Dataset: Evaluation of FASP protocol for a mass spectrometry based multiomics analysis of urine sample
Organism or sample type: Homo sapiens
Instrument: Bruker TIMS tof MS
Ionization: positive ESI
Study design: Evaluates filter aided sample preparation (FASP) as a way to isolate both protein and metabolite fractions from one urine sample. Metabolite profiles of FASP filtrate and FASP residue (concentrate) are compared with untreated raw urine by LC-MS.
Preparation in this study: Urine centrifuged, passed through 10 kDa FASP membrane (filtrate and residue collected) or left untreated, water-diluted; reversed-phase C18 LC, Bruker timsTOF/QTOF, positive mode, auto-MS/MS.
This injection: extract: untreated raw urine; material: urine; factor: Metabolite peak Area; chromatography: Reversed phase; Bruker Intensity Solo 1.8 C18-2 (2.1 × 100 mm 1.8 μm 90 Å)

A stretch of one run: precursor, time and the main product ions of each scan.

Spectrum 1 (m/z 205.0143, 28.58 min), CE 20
|peak_mz|I [%]|
|-----|-----|
|144.9901|100|
|119.9992|73|
|71.9499|50|
|44.2697|16|
|45.6524|16|
|49.8380|16|
|53.8721|16|
|60.2671|16|
|61.1095|16|
|99.2560|16|

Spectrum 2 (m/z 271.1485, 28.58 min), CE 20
|peak_mz|I [%]|
|-----|-----|
|55.9335|100|
|168.9451|86|
|229.9630|82|
|189.0856|70|
|72.9347|66|
|74.0758|18|
|159.8951|18|
|168.1515|18|
|172.9421|18|

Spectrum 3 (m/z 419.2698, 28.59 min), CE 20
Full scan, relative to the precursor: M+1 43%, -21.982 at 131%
|peak_mz|I [%]|
|-----|-----|
|359.2188|100|
|94.0537|15|
|131.1236|15|
|150.0988|15|
|150.8064|15|
|211.9030|15|
|251.1261|15|
|254.3042|15|
|256.2454|15|
|285.1139|15|

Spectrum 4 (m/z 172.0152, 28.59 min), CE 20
|peak_mz|I [%]|
|-----|-----|
|55.9333|100|
|68.8888|24|
|87.0877|24|
|93.9074|24|
|120.9930|24|
|170.2020|24|

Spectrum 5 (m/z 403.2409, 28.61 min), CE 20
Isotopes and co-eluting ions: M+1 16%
|peak_mz|I [%]|
|-----|-----|
|289.9003|100|
|302.8492|87|
|403.2445|67|
|342.3555|54|
|113.0990|17|
|169.9007|17|
|281.7270|17|
|281.7745|17|
|285.0661|17|
|303.9280|17|

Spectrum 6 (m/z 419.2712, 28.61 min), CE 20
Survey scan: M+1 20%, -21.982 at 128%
|peak_mz|I [%]|
|-----|-----|
|419.2705|100|
|279.8599|33|
|52.9980|31|
|269.8676|31|
|44.9900|8|
|183.0397|8|
|213.2481|8|
|353.8770|8|
|369.1438|8|

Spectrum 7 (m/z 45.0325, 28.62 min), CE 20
|peak_mz|I [%]|
|-----|-----|
|41.6878|100|

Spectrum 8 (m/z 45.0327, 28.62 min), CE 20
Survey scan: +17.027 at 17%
|peak_mz|I [%]|
|-----|-----|
|44.4854|100|

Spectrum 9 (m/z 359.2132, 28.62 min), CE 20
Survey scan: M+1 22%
|peak_mz|I [%]|
|-----|-----|
|137.0600|100|
|43.9774|21|
|50.0235|21|
|75.0720|21|
|117.8840|21|
|118.8689|21|
|128.1317|21|
|147.8180|21|
|167.8256|21|
|170.0031|21|

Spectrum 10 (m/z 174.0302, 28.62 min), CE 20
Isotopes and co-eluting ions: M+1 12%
|peak_mz|I [%]|
|-----|-----|
|63.0012|100|
|67.9631|17|
|81.9102|17|
|167.9274|17|

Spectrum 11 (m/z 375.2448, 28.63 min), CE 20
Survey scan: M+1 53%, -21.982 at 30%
|peak_mz|I [%]|
|-----|-----|
|375.2458|100|
|254.0263|9|
|260.8832|4|
|56.0533|3|
|69.9364|3|
|83.0450|3|
|226.9431|3|

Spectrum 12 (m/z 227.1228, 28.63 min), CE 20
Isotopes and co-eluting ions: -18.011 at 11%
|peak_mz|I [%]|
|-----|-----|
|70.9680|100|
|97.9123|100|
|192.8689|100|
|197.8424|100|
|202.7717|100|

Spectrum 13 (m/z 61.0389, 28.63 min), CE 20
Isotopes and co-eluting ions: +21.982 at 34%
|peak_mz|I [%]|
|-----|-----|
|59.1860|100|

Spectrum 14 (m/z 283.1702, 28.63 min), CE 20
|peak_mz|I [%]|
|-----|-----|
|45.0322|100|
|43.0534|73|
|41.0399|60|
|111.0790|56|
|177.1636|45|
|266.2485|44|
|55.0561|42|
|57.0709|37|
|191.1763|34|
|71.0478|28|

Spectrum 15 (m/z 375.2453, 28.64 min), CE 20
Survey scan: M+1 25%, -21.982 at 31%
|peak_mz|I [%]|
|-----|-----|
|375.2481|100|
|79.0760|4|
|142.9553|4|
|159.1923|4|
|174.0559|4|
|207.2364|4|
|226.8840|4|
|228.8936|4|
|258.1611|4|
|268.8069|4|

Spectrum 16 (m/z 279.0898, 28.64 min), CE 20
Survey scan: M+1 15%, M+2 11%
|peak_mz|I [%]|
|-----|-----|
|55.9335|100|
|176.9823|70|
|141.9701|45|
|202.9953|42|
|178.9761|41|
|196.0025|38|
|87.0117|37|
|158.9699|35|
|130.9774|30|
|194.9916|30|

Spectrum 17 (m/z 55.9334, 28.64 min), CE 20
|peak_mz|I [%]|
|-----|-----|
|55.9325|100|
|43.4847|16|
|52.5377|16|

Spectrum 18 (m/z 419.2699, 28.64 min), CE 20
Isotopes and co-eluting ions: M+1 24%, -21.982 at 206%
|peak_mz|I [%]|
|-----|-----|
|343.8669|100|
|136.0431|81|
|255.2300|60|
|324.9160|60|
|419.2762|50|
|64.9282|16|
|104.0621|16|
|186.2003|16|
|201.1278|16|
|206.7796|16|

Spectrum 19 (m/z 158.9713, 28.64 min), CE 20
|peak_mz|I [%]|
|-----|-----|
|56.9409|100|
|71.9497|34|
|45.3957|7|
|50.6379|7|
|51.2425|7|
|55.7572|7|
|86.8356|7|
|115.6421|7|
|139.6521|7|

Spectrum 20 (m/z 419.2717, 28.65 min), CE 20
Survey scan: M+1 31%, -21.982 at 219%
|peak_mz|I [%]|
|-----|-----|
|358.9187|100|
|377.8588|62|
|349.4118|34|
|55.9898|31|
|122.0047|31|
|146.0386|31|
|174.8323|31|
|193.9597|31|
|211.0778|31|
|243.2362|31|

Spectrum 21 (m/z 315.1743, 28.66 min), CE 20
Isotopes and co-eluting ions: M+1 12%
|peak_mz|I [%]|
|-----|-----|
|130.9747|100|
|57.0688|64|
|243.9623|39|
|256.9831|28|
|58.9927|13|
|137.1633|13|
|176.8498|13|
|232.0911|13|

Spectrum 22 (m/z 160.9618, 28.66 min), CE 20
|peak_mz|I [%]|
|-----|-----|
|55.9325|100|
|118.9390|52|
|62.5778|18|
|63.9605|18|
|103.7977|18|
|108.1548|18|
|146.6470|18|
|158.8197|18|

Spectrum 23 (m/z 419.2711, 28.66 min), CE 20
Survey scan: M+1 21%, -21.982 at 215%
|peak_mz|I [%]|
|-----|-----|
|125.9385|100|
|149.0203|73|
|356.8633|69|
|419.2666|59|
|84.0290|18|
|102.0707|18|
|173.9895|18|
|186.8443|18|
|192.2408|18|
|233.8736|18|

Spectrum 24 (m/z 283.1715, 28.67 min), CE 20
|peak_mz|I [%]|
|-----|-----|
|57.0679|100|
|41.0384|86|
|43.0166|66|
|45.0321|62|
|100.1098|58|
|43.0638|47|
|223.1660|45|
|130.7545|27|
|42.2111|9|
|45.9854|9|

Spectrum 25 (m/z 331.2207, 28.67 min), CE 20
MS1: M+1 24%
|peak_mz|I [%]|
|-----|-----|
|57.0697|100|
|165.8986|97|
|209.9309|80|
|331.2178|80|
|174.0293|62|
|125.9335|52|
|102.9460|49|
|245.9617|49|
|130.9782|43|
|275.0845|41|

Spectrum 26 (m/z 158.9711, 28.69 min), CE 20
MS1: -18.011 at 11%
|peak_mz|I [%]|
|-----|-----|
|56.9407|100|
|102.9694|43|
|40.2633|10|
|44.2404|10|
|48.8576|10|
|61.4515|10|
|75.7736|10|
|82.1437|10|
|97.2602|10|
|126.5885|10|

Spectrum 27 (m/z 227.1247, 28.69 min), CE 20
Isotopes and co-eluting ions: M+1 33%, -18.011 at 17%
|peak_mz|I [%]|
|-----|-----|
|43.0526|100|
|209.8714|98|
|59.0241|21|
|72.0312|21|
|102.9874|21|
|125.8645|21|
|150.8179|21|
|180.9068|21|
|198.8340|21|
|204.1886|21|

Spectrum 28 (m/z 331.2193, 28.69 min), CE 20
|peak_mz|I [%]|
|-----|-----|
|41.0397|100|
|227.9504|98|
|166.9326|78|
|331.2189|68|
|71.0857|63|
|230.7378|63|
|209.9645|61|
|167.9311|54|
|165.8966|53|
|43.8254|15|

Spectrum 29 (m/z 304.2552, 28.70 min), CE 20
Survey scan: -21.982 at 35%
|peak_mz|I [%]|
|-----|-----|
|113.0558|100|
|173.9607|66|
|57.0697|60|
|237.8737|57|
|207.0234|43|
|65.9798|17|
|123.0433|17|
|148.0359|17|
|159.0020|17|
|204.0449|17|

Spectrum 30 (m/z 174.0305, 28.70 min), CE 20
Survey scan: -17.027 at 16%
|peak_mz|I [%]|
|-----|-----|
|77.3911|100|
|114.6706|100|
|128.3631|100|
|130.4334|100|
|138.7268|100|
|152.4747|100|
|156.8570|100|
